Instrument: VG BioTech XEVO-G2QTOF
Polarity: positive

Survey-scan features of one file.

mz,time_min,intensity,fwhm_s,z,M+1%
335.976,1.21,7.2e2,2,1,12
128.070,1.21,5.3e2,4,-,-
291.951,1.21,4.1e2,1,-,-
72.082,1.21,4.4e2,3,-,-
179.054,1.21,3.3e2,1,-,-
128.950,1.21,5.1e2,1,-,-
287.980,1.21,3.2e2,4,-,-
130.024,1.22,3.6e2,1,-,-
291.954,1.23,5.8e2,1,-,-
394.988,1.23,5.8e2,2,1,20
186.110,1.23,3.6e2,1,-,-
409.016,1.23,4.4e2,2,-,-
158.959,1.23,3.6e2,1,-,-
140.003,1.24,3.9e2,3,-,-
201.957,1.24,7.8e2,4,-,-
130.087,1.24,3.8e2,2,-,-
124.039,1.24,3.4e2,2,-,-
201.949,1.25,3.6e2,1,-,-
287.979,1.25,3.1e2,2,-,-
193.037,1.25,3.0e2,1,-,-
291.952,1.25,5.4e2,2,-,-
335.977,1.25,5.2e2,1,-,-
172.098,1.25,3.8e2,2,-,-
391.989,1.25,3.6e2,2,-,-
186.113,1.26,6.8e2,3,-,-
174.074,1.26,3.7e2,2,-,-
263.967,1.26,3.4e2,1,-,-
219.096,1.26,4.0e2,1,-,-
130.021,1.27,5.0e2,2,-,-
158.962,1.27,4.2e2,2,-,-
439.974,1.27,3.1e2,2,-,-
335.981,1.27,4.2e2,0,-,-
394.988,1.28,5.4e2,2,-,-
409.025,1.28,3.2e2,1,-,-
394.983,1.28,5.1e2,1,-,-
409.020,1.28,5.1e2,2,-,-
127.039,1.28,3.4e2,1,-,-
141.959,1.29,6.0e2,7,-,-
186.109,1.29,3.0e2,1,-,-
160.061,1.29,4.9e2,2,-,-
310.085,1.29,3.4e2,1,-,-
150.058,1.30,5.4e2,1,-,-
215.017,1.30,3.4e2,1,-,-
287.984,1.31,3.1e2,1,-,-
394.985,1.31,6.3e2,4,-,-
130.967,1.31,3.7e2,1,-,-
130.024,1.31,3.7e2,1,-,-
439.991,1.31,2.9e2,1,-,-
133.031,1.32,6.8e2,2,-,-
158.961,1.32,5.3e2,4,-,-
128.951,1.32,4.5e2,1,-,-
141.955,1.32,4.1e2,1,-,-
202.951,1.32,5.2e2,1,-,-
148.061,1.32,3.8e2,1,-,-
394.979,1.32,3.4e2,1,-,-
130.054,1.33,3.0e2,1,-,-
291.953,1.34,5.8e2,2,-,-
230.988,1.34,8.3e2,1,-,-
133.033,1.34,4.6e2,1,-,-
162.022,1.34,6.2e2,1,-,-
172.976,1.35,4.6e2,2,-,-
130.049,1.35,4.2e2,3,-,-
440.988,1.35,4.1e2,1,-,-
409.027,1.35,3.7e2,2,-,-
391.988,1.35,3.0e2,1,-,-
233.064,1.35,4.8e2,1,-,-
172.093,1.36,3.8e2,1,-,-
172.097,1.36,4.8e2,3,-,-
287.984,1.36,3.0e2,1,-,-
172.977,1.37,3.7e2,2,-,-
310.081,1.37,6.4e2,1,-,-
251.067,1.38,3.1e2,1,-,-
130.019,1.38,3.7e2,1,-,-
287.980,1.38,3.6e2,2,-,-
202.952,1.38,3.8e2,1,-,-
439.976,1.38,3.8e2,1,-,-
158.016,1.38,3.0e2,2,-,-
231.094,1.38,2.9e2,1,-,-
141.956,1.39,4.4e2,1,-,-
198.152,1.40,4.1e2,1,-,-
130.052,1.40,3.6e2,2,-,-
130.019,1.40,4.2e2,1,-,-
251.070,1.40,3.8e2,3,-,-
409.021,1.41,5.1e2,1,-,-
407.036,1.42,3.1e2,2,-,-
439.978,1.42,3.6e2,1,-,-
148.061,1.42,3.4e2,1,-,-
394.991,1.43,6.6e2,2,-,-
201.958,1.43,7.7e2,1,-,-
130.022,1.43,6.1e2,3,-,-
233.061,1.44,8.1e2,1,-,-
391.988,1.44,5.2e2,2,-,-
193.036,1.44,3.0e2,3,-,-
212.011,1.44,3.0e2,1,-,-
198.149,1.45,7.6e2,4,-,-
440.980,1.45,4.2e2,2,-,-
439.990,1.45,3.3e2,1,-,-
137.059,1.45,3.0e2,4,-,-
291.955,1.46,4.9e2,2,-,-
263.959,1.46,7.3e2,1,-,-
391.996,1.46,3.5e2,1,-,-
128.951,1.46,3.4e2,1,-,-
391.982,1.47,3.6e2,1,-,-
407.030,1.47,4.9e2,1,-,-
439.980,1.48,4.6e2,2,-,-
391.988,1.48,3.9e2,1,-,-
440.981,1.48,5.0e2,1,-,-
112.012,1.48,3.1e2,1,-,-
391.995,1.49,3.3e2,1,-,-
68.997,1.49,4.8e2,2,-,-
212.007,1.49,4.3e2,2,-,-
395.987,1.49,3.6e2,1,-,-
291.951,1.50,6.1e2,5,-,-
193.035,1.50,5.1e2,2,-,-
215.017,1.50,6.5e2,4,-,-
435.979,1.50,3.7e2,5,-,-
144.099,1.50,3.1e2,1,-,-
200.162,1.51,3.0e2,3,-,-
201.960,1.51,4.7e2,1,-,-
158.016,1.51,3.9e2,3,-,-
335.943,1.52,6.1e2,2,-,-
112.011,1.52,3.6e2,1,-,-
407.036,1.52,3.0e2,2,1,45
142.123,1.53,3.7e2,0,-,-
141.960,1.53,3.6e2,2,-,-
291.951,1.53,5.0e2,4,1,19
193.034,1.54,4.0e2,1,-,-
212.012,1.54,3.1e2,1,-,-
409.020,1.54,7.6e2,2,-,-
172.095,1.55,3.0e2,4,-,-
440.979,1.55,3.2e2,1,-,-
165.052,1.55,4.5e2,1,-,-
148.060,1.55,4.0e2,4,-,-
391.981,1.55,3.6e2,2,-,-
136.075,1.56,3.1e2,3,-,-
202.955,1.57,2.9e2,2,-,-
130.024,1.57,3.7e2,1,-,-
335.944,1.57,7.0e2,2,-,-
308.086,1.57,6.4e2,2,-,-
140.007,1.57,5.1e2,2,-,-
165.055,1.59,5.4e2,4,-,-
335.944,1.61,4.0e2,1,-,-
141.957,1.61,8.0e2,4,-,-
200.164,1.62,3.4e2,4,-,-
291.949,1.62,3.7e2,2,-,-
393.977,1.62,4.8e2,1,-,-
201.957,1.62,4.8e2,3,-,-
263.949,1.63,3.0e2,2,-,-
335.941,1.63,4.8e2,1,-,-
393.992,1.65,3.6e2,1,-,-
111.005,1.66,4.0e2,2,-,-
148.062,1.66,3.0e2,1,-,-
308.091,1.66,6.7e2,1,-,-
393.979,1.66,5.1e2,2,-,-
201.953,1.66,3.2e2,1,-,-
158.001,1.67,3.0e2,1,-,-
263.956,1.67,5.2e2,3,-,-
437.969,1.67,3.2e2,2,-,-
165.050,1.68,4.4e2,0,-,-
200.166,1.69,4.3e2,2,-,-
202.950,1.70,5.4e2,1,-,-
335.935,1.71,3.0e2,1,-,-
148.060,1.71,4.1e2,2,-,-
128.950,1.72,4.9e2,6,-,-
147.027,1.72,3.8e2,5,-,-
202.952,1.73,4.7e2,7,-,-
202.954,1.74,3.3e2,1,-,-
200.160,1.75,3.6e2,1,-,-
308.090,1.75,6.6e2,5,1,19
142.124,1.75,3.0e2,3,-,-
200.169,1.76,3.6e2,1,-,-
200.163,1.76,5.3e2,1,-,-
202.181,1.76,4.8e2,1,-,-
123.041,1.76,3.6e2,1,-,-
182.983,1.76,3.2e2,1,-,-
189.956,1.77,3.8e2,1,-,-
213.980,1.77,3.2e2,1,-,-
319.984,1.77,3.0e2,1,-,-
183.084,1.77,5.5e2,4,1,13
123.043,1.77,4.8e2,1,-,-
213.975,1.77,3.4e2,2,-,-
230.982,1.78,4.5e2,2,-,-
202.177,1.78,4.1e2,1,-,-
130.051,1.78,3.5e2,1,-,-
147.042,1.78,5.8e2,2,-,-
157.016,1.78,3.3e2,1,-,-
166.070,1.79,3.1e2,3,-,-
241.155,1.79,5.1e2,1,-,-
230.987,1.79,3.0e2,1,-,-
242.066,1.79,3.0e2,2,-,-
242.136,1.80,4.6e2,1,-,-
221.089,1.80,3.3e2,3,-,-
147.046,1.80,3.6e2,1,-,-
319.983,1.80,3.3e2,1,-,-
113.963,1.80,3.2e2,4,-,-
242.135,1.81,4.1e2,1,-,-
241.152,1.82,3.2e2,1,-,-
138.092,1.83,4.8e2,2,-,-
307.082,1.84,3.8e2,2,-,-
308.090,1.85,3.2e2,2,-,-
307.089,1.85,3.0e2,1,-,-
130.968,1.85,6.8e2,1,-,-
142.121,1.85,3.8e2,1,-,-
176.037,1.85,5.1e2,2,-,-
198.146,1.85,3.8e2,1,-,-
182.984,1.85,3.3e2,1,-,-
157.012,1.85,3.2e2,2,-,-
139.005,1.86,4.9e2,1,-,-
241.153,1.86,3.0e2,1,-,-
186.956,1.86,3.5e2,2,-,-
202.952,1.87,4.9e2,3,1,14
198.146,1.87,3.1e2,1,-,-
308.092,1.88,3.4e2,2,-,-
130.965,1.89,6.3e2,9,-,-
198.149,1.89,4.2e2,3,-,-
241.149,1.89,3.0e2,1,-,-
133.106,1.89,7.8e2,1,1,10
203.182,1.90,3.2e2,1,-,-
129.018,1.91,7.1e2,7,-,-
152.056,1.91,7.7e2,3,-,-
202.947,1.91,4.3e2,1,-,-
284.098,1.91,3.4e2,2,-,-
152.059,1.91,5.0e2,1,-,-
111.020,1.91,3.0e2,1,-,-
158.005,1.91,4.0e2,1,-,-
202.954,1.92,4.4e2,2,-,-
201.167,1.92,5.7e2,3,-,-
202.950,1.92,5.6e2,3,-,-
86.098,1.92,5.5e2,1,-,-
182.983,1.93,3.9e2,2,-,-
142.122,1.93,8.3e2,4,-,-
171.992,1.93,3.7e2,1,-,-
158.003,1.93,5.2e2,4,-,-
169.977,1.93,4.0e2,1,-,-
186.075,1.93,6.0e2,2,-,-
111.019,1.94,3.0e2,1,-,-
158.000,1.94,4.6e2,2,-,-
169.976,1.94,3.0e2,3,-,-
141.958,1.95,7.0e2,6,-,-
186.957,1.95,3.4e2,3,-,-
476.129,1.95,4.9e2,0,1,20
476.116,1.96,4.4e2,1,-,-
128.950,1.96,5.3e2,3,-,-
325.137,1.97,6.6e2,2,-,-
166.082,1.98,4.2e2,1,-,-
325.142,1.98,6.6e2,1,-,-
476.121,1.98,3.1e2,1,-,-
197.082,2.00,3.0e2,1,-,-
325.133,2.00,3.5e2,1,-,-
139.003,2.01,4.3e2,1,-,-
202.951,2.01,5.7e2,5,-,-
175.086,2.02,4.8e2,2,-,-
168.099,2.02,3.8e2,1,-,-
203.081,2.02,7.4e2,2,-,-
158.000,2.02,3.8e2,1,-,-
163.084,2.02,3.8e2,3,-,-
221.092,2.03,4.5e2,3,1,24
168.103,2.03,3.5e2,1,-,-
163.087,2.04,5.0e2,2,-,-
158.003,2.04,5.5e2,3,-,-
306.101,2.05,3.5e2,1,-,-
203.083,2.05,3.0e2,1,-,-
129.020,2.05,4.1e2,1,-,-
306.106,2.05,3.2e2,1,-,-
209.091,2.06,3.1e2,0,-,-
229.107,2.06,3.0e2,2,-,-
145.050,2.06,3.3e2,4,-,-
476.104,2.06,3.2e2,1,-,-
282.155,2.07,3.6e2,1,-,-
476.124,2.07,6.3e2,1,-,-
120.080,2.07,5.8e2,4,-,-
168.098,2.07,4.4e2,1,-,-
110.019,2.08,3.2e2,2,-,-
186.954,2.08,4.0e2,2,-,-
141.958,2.08,3.9e2,5,-,-
182.984,2.08,3.6e2,3,-,-
131.068,2.11,3.4e2,2,-,-
130.966,2.11,7.0e2,4,-,-
202.948,2.11,4.3e2,6,-,-
131.069,2.12,3.5e2,2,-,-
476.125,2.12,5.1e2,2,-,-
181.063,2.12,4.9e2,2,-,-
209.046,2.12,4.7e2,1,-,-
158.002,2.12,5.4e2,5,-,-
209.040,2.13,3.2e2,1,-,-
202.956,2.13,3.0e2,2,-,-
164.039,2.13,3.3e2,1,-,-
271.075,2.14,7.2e2,2,-,-
411.064,2.14,6.9e2,1,1,18
88.112,2.14,4.8e2,2,-,-
605.232,2.15,5.7e2,1,-,-
467.050,2.15,4.6e2,2,-,-
181.067,2.15,4.6e2,1,-,-
460.213,2.16,3.7e2,2,-,-
181.057,2.16,3.1e2,1,-,-
127.071,2.17,4.2e2,4,-,-
171.992,2.17,3.3e2,1,-,-
193.071,2.17,7.2e2,1,-,-
371.102,2.17,3.9e2,1,-,-
409.048,2.17,3.2e2,1,-,-
467.061,2.18,3.7e2,2,-,-
181.048,2.18,3.0e2,3,-,-
356.107,2.18,3.8e2,1,-,-
409.059,2.18,3.2e2,1,-,-
120.080,2.18,3.2e2,1,-,-
186.955,2.18,4.1e2,6,-,-
141.957,2.19,4.1e2,1,-,-
411.065,2.20,5.8e2,1,-,-
252.135,2.20,3.2e2,1,-,-
139.037,2.20,3.5e2,1,-,-
252.138,2.20,4.4e2,1,-,-
467.046,2.21,3.6e2,2,-,-
247.130,2.21,3.2e2,1,-,-
247.135,2.22,3.1e2,2,-,-
202.947,2.22,3.0e2,1,-,-
373.109,2.23,3.1e2,3,-,-
120.082,2.23,2.9e2,0,-,-
355.108,2.23,5.9e2,1,-,-
252.142,2.24,4.2e2,1,-,-
193.070,2.24,6.7e2,5,-,-
123.044,2.24,6.1e2,3,-,-
427.208,2.24,3.2e2,2,-,-
138.054,2.24,3.7e2,1,-,-
158.002,2.25,7.1e2,3,-,-
141.959,2.25,3.8e2,3,-,-
138.054,2.25,3.5e2,1,-,-
182.983,2.26,3.7e2,2,-,-
182.986,2.26,3.0e2,1,-,-
209.093,2.27,4.9e2,2,-,-
251.141,2.27,4.3e2,1,-,-
103.053,2.28,3.5e2,1,-,-
190.086,2.28,3.3e2,1,-,-
141.958,2.28,3.9e2,4,1,11
121.064,2.28,4.4e2,1,-,-
538.185,2.28,3.2e2,1,-,-
138.091,2.29,3.1e2,2,-,-
103.055,2.29,5.0e2,2,-,-
202.948,2.30,3.0e2,2,-,-
135.067,2.30,6.8e2,3,-,-
237.089,2.30,3.1e2,1,-,-
158.072,2.30,6.3e2,2,-,-
182.984,2.30,3.2e2,1,-,-
202.951,2.32,4.6e2,3,-,-
158.077,2.32,3.5e2,1,-,-
168.065,2.33,3.0e2,1,-,-
186.957,2.33,4.3e2,4,-,-
158.000,2.34,5.9e2,1,-,-
169.977,2.35,5.3e2,3,-,-
182.985,2.35,4.2e2,1,-,-
158.082,2.35,3.6e2,2,-,-
89.506,2.36,3.1e2,1,-,-
202.953,2.37,5.6e2,1,-,-
483.203,2.37,3.9e2,1,-,-
251.140,2.37,4.8e2,2,-,-
221.096,2.37,3.5e2,1,-,-
385.112,2.38,3.2e2,1,-,-
129.017,2.38,3.8e2,2,-,-
141.956,2.38,3.6e2,2,-,-
202.951,2.39,3.5e2,1,-,-
251.143,2.39,3.3e2,1,-,-
202.952,2.40,3.8e2,1,-,-
193.069,2.40,3.2e2,1,-,-
169.973,2.40,3.6e2,1,-,-
129.020,2.41,3.3e2,1,-,-
202.108,2.41,6.5e2,3,-,-
111.020,2.41,3.7e2,3,-,-
184.097,2.42,3.2e2,1,-,-
130.008,2.42,3.4e2,3,-,-
163.039,2.42,3.9e2,1,-,-
221.121,2.43,5.4e2,2,-,-
234.115,2.44,3.2e2,1,-,-
709.191,2.44,5.3e2,2,-,-
355.102,2.44,6.4e2,3,-,-
163.038,2.44,5.4e2,1,-,-
158.082,2.44,4.8e2,4,-,-
373.112,2.45,4.2e2,5,-,-
709.206,2.46,4.4e2,3,-,-
169.977,2.46,5.6e2,2,-,-
171.992,2.46,4.5e2,2,-,-
371.094,2.46,3.7e2,1,-,-
203.139,2.46,7.1e2,3,-,-
283.166,2.46,3.1e2,1,-,-
355.097,2.47,4.6e2,1,-,-
193.070,2.47,3.6e2,1,-,-
163.039,2.48,3.6e2,1,-,-
202.953,2.48,4.2e2,2,-,-
128.950,2.48,5.3e2,8,-,-
203.145,2.48,3.1e2,0,-,-
355.103,2.49,4.9e2,1,-,-
130.007,2.49,3.3e2,1,-,-
202.951,2.50,4.2e2,3,-,-
158.003,2.50,7.2e2,10,-,-
130.966,2.51,7.9e2,3,-,-
171.991,2.51,4.6e2,1,-,-
235.144,2.52,6.4e2,2,-,-
182.985,2.54,3.4e2,3,-,-
186.956,2.54,5.2e2,8,-,-
154.990,2.54,3.0e2,2,-,-
202.951,2.54,3.4e2,1,-,-
111.019,2.55,3.9e2,4,-,-
